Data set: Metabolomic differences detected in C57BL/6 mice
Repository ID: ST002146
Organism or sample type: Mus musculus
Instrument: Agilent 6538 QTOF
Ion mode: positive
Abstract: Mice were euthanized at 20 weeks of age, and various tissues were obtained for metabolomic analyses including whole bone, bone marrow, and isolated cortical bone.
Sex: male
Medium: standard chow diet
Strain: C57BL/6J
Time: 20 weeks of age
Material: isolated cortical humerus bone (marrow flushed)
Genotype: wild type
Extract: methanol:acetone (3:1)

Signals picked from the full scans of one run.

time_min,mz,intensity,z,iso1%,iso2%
2.45,160.127,8.0e3,-,-,-
2.45,949.537,8.0e3,-,-,-
2.45,573.824,7.1e3,-,-,-
2.45,702.831,6.9e3,-,-,-
2.45,413.891,6.6e3,-,-,-
2.45,262.196,6.5e3,-,-,-
2.45,566.855,6.4e3,-,-,-
2.45,192.941,6.1e3,-,-,-
2.45,906.790,6.0e3,-,-,-
2.45,371.159,6.0e3,-,-,-
2.45,991.765,5.2e3,-,-,-
2.45,467.287,4.6e3,-,-,-
2.45,277.917,4.2e3,-,-,-
2.45,1076.747,4.0e3,-,-,-
2.45,1059.752,3.6e3,-,-,-
2.45,1127.735,3.5e3,-,-,-
2.45,562.244,3.0e3,-,-,-
2.45,930.595,2.6e3,-,-,-
2.45,1263.703,2.3e3,-,-,-
2.45,951.543,2.1e3,-,-,-
2.45,1079.622,2.0e3,-,-,-
2.45,1280.700,2.0e3,-,-,-
2.45,1348.697,2.0e3,-,-,-
2.48,396.904,8.2e3,-,-,-
2.48,885.561,7.6e3,1,54,-
2.48,154.082,4.9e3,-,-,-
2.48,1110.743,3.9e3,-,-,-
2.48,289.155,3.0e3,-,-,-
2.48,213.139,2.6e3,-,-,-
2.48,465.260,2.2e3,-,-,-
2.48,542.773,2.0e3,-,-,-
2.48,1314.696,1.9e3,-,-,-
2.48,585.302,1.8e3,-,-,-
2.50,344.222,8.3e3,-,-,-
2.50,838.804,6.4e3,-,-,-
2.50,821.808,6.1e3,-,-,-
2.50,311.923,5.6e3,-,-,-
2.50,373.259,5.1e3,-,-,-
2.50,1178.735,3.4e3,-,-,-
2.50,298.340,3.1e3,-,-,-
2.50,1195.739,3.0e3,-,-,-
2.50,112.072,3.0e3,-,-,-
2.50,423.211,2.4e3,-,-,-
2.50,1016.769,2.0e3,-,-,-
2.50,360.357,1.8e3,-,-,-
2.50,333.328,1.8e3,-,-,-
2.50,1416.687,1.6e3,-,-,-
2.52,600.860,8.2e3,-,-,-
2.52,668.844,7.8e3,-,-,-
2.52,957.784,4.9e3,-,-,-
2.52,275.107,4.1e3,-,-,-
2.52,1093.751,3.1e3,-,-,-
2.52,1144.746,2.8e3,-,-,-
2.52,574.865,2.8e3,-,-,-
2.52,642.847,2.8e3,-,-,-
2.52,1161.738,2.8e3,-,-,-
2.52,132.099,2.8e3,-,-,-
2.52,506.877,2.6e3,-,-,-
2.52,242.277,2.4e3,-,-,-
2.52,686.352,2.3e3,-,-,-
2.52,319.953,2.0e3,-,-,-
2.52,658.817,1.9e3,-,-,-
2.52,536.318,1.9e3,-,-,-
2.52,1399.689,1.8e3,-,-,-
2.52,126.969,1.7e3,-,-,-
2.52,1433.672,1.3e3,-,-,-
2.54,389.175,9.1e3,1,21,-
2.54,583.873,8.5e3,-,-,-
2.54,804.819,6.5e3,-,-,-
2.54,872.805,6.4e3,-,-,-
2.54,541.348,3.0e3,-,-,-
2.54,1229.725,2.7e3,-,-,-
2.54,1280.724,2.2e3,-,-,-
2.54,914.794,2.1e3,-,-,-
2.57,515.882,8.7e3,-,-,-
2.57,379.913,8.2e3,-,-,-
2.57,736.831,7.6e3,-,-,-
2.57,519.332,3.2e3,-,-,-
2.57,1059.775,3.0e3,-,-,-
2.57,455.923,2.8e3,-,-,-
2.57,268.958,2.6e3,-,-,-
2.57,709.819,2.2e3,-,-,-
2.57,387.941,2.1e3,-,-,-
2.57,982.790,2.1e3,-,-,-
2.57,778.827,2.0e3,-,-,-
2.57,550.620,2.0e3,-,-,-
2.57,353.910,1.9e3,-,-,-
2.57,846.805,1.9e3,-,-,-
2.57,425.131,1.8e3,-,-,-
2.57,932.820,1.7e3,-,-,-
2.57,472.429,1.7e3,-,-,-
2.57,161.101,1.5e3,-,-,-
2.59,511.822,7.9e3,1,33,-
2.59,651.855,7.9e3,-,-,-
2.59,787.831,7.4e3,-,-,-
2.59,216.918,6.9e3,-,-,-
2.59,685.350,6.8e3,-,-,-
2.59,719.843,6.8e3,-,-,-
2.59,533.840,5.8e3,-,-,-
2.59,855.820,5.7e3,-,-,-
2.59,294.932,5.1e3,-,-,-
2.59,304.292,5.1e3,-,-,-
2.59,341.357,4.7e3,-,-,-
2.59,940.791,4.4e3,-,-,-
2.59,693.843,4.1e3,-,-,-
2.59,286.971,4.0e3,-,-,-
2.59,991.790,4.0e3,-,-,-
2.59,923.803,3.9e3,-,-,-
2.59,472.898,3.8e3,-,-,-
2.59,770.841,3.5e3,-,-,-
2.59,490.306,3.5e3,-,-,-
2.59,368.343,2.9e3,-,-,-
2.59,256.957,2.8e3,-,-,-
2.59,1076.766,2.8e3,-,-,-
2.59,897.809,2.6e3,-,-,-
2.59,286.305,2.5e3,-,-,-
2.59,710.839,2.4e3,-,-,-
2.59,829.824,2.4e3,-,-,-
2.59,564.787,1.6e3,-,-,-
2.61,515.282,7.5e3,-,-,-
2.61,302.965,5.8e3,-,-,-
2.61,702.850,5.6e3,-,-,-
2.61,566.880,5.5e3,-,-,-
2.61,242.922,5.3e3,-,-,-
2.61,504.820,5.2e3,2,71,-
2.61,518.334,5.2e3,2,93,-
2.61,608.866,5.0e3,-,-,-
2.61,556.298,5.0e3,2,68,-
2.61,634.865,4.9e3,-,-,-
2.61,838.824,4.8e3,-,-,-
2.61,540.878,4.2e3,-,-,-
2.61,557.874,4.1e3,-,-,-
2.61,336.918,4.0e3,-,-,-
2.61,415.186,3.3e3,-,-,-
2.61,506.924,2.3e3,-,-,-
2.61,965.798,2.3e3,-,-,-
2.61,491.924,2.2e3,-,-,-
2.61,259.909,2.2e3,-,-,-
2.61,602.336,2.1e3,-,-,-
2.61,128.140,1.9e3,-,-,-
2.61,420.882,1.8e3,-,-,-
2.61,437.867,1.8e3,-,-,-
2.61,522.586,1.7e3,-,-,-
2.61,169.032,1.6e3,-,-,-
2.61,414.329,1.5e3,-,-,-
2.64,453.157,7.1e3,1,34,-
2.64,972.632,6.8e3,1,64,-
2.64,534.282,6.8e3,2,45,-
2.64,489.298,5.7e3,-,-,-
2.64,1045.578,3.3e3,1,56,-
2.64,366.330,3.1e3,-,-,-
2.64,555.232,2.9e3,-,-,-
2.64,624.846,2.6e3,-,-,-
2.64,146.115,2.4e3,-,-,-
2.64,439.141,2.3e3,-,-,-
2.64,444.397,1.5e3,-,-,-
2.66,453.164,6.9e3,1,35,-
2.66,208.152,6.2e3,-,-,-
2.66,461.188,5.1e3,-,-,-
2.66,358.222,3.6e3,-,-,-
2.66,101.058,3.5e3,-,-,-
2.66,542.919,3.1e3,-,-,-
2.66,473.813,3.0e3,-,-,-
2.66,474.934,2.9e3,-,-,-
2.66,200.231,2.8e3,-,-,-
2.66,151.117,2.4e3,-,-,-
2.66,559.913,2.3e3,-,-,-
2.66,570.837,2.2e3,-,-,-
2.68,605.267,6.7e3,1,34,-
2.68,905.510,4.5e3,1,48,-
2.68,361.005,4.4e3,-,-,-
2.68,520.942,3.2e3,-,-,-
2.68,581.807,3.0e3,-,-,-
2.68,242.277,2.8e3,-,-,-
2.68,464.248,2.4e3,-,-,-
2.68,373.239,2.1e3,-,-,-
2.68,884.582,1.6e3,-,-,-
2.70,407.014,7.7e3,-,-,-
2.70,652.983,5.7e3,-,-,-
2.70,517.004,4.9e3,-,-,-
2.70,198.125,4.9e3,-,-,-
2.70,669.969,4.6e3,-,-,-
2.70,484.279,3.4e3,2,69,-
2.70,697.007,3.2e3,-,-,-
2.70,537.930,3.1e3,-,-,-
2.70,805.944,2.9e3,-,-,-
2.70,611.323,2.8e3,-,-,-
2.70,873.930,2.1e3,-,-,-
2.70,332.953,2.0e3,-,-,-
2.70,941.914,2.0e3,-,-,-
2.70,849.968,1.9e3,-,-,-
2.70,807.070,1.7e3,-,-,-
2.73,561.033,5.0e3,-,-,-
2.73,381.033,4.9e3,-,-,-
2.73,584.991,4.8e3,-,-,-
2.73,737.954,2.9e3,-,-,-
2.73,713.995,2.9e3,-,-,-
2.73,577.378,2.0e3,-,-,-
2.73,467.242,2.0e3,-,-,-
2.75,533.993,7.0e3,-,-,-
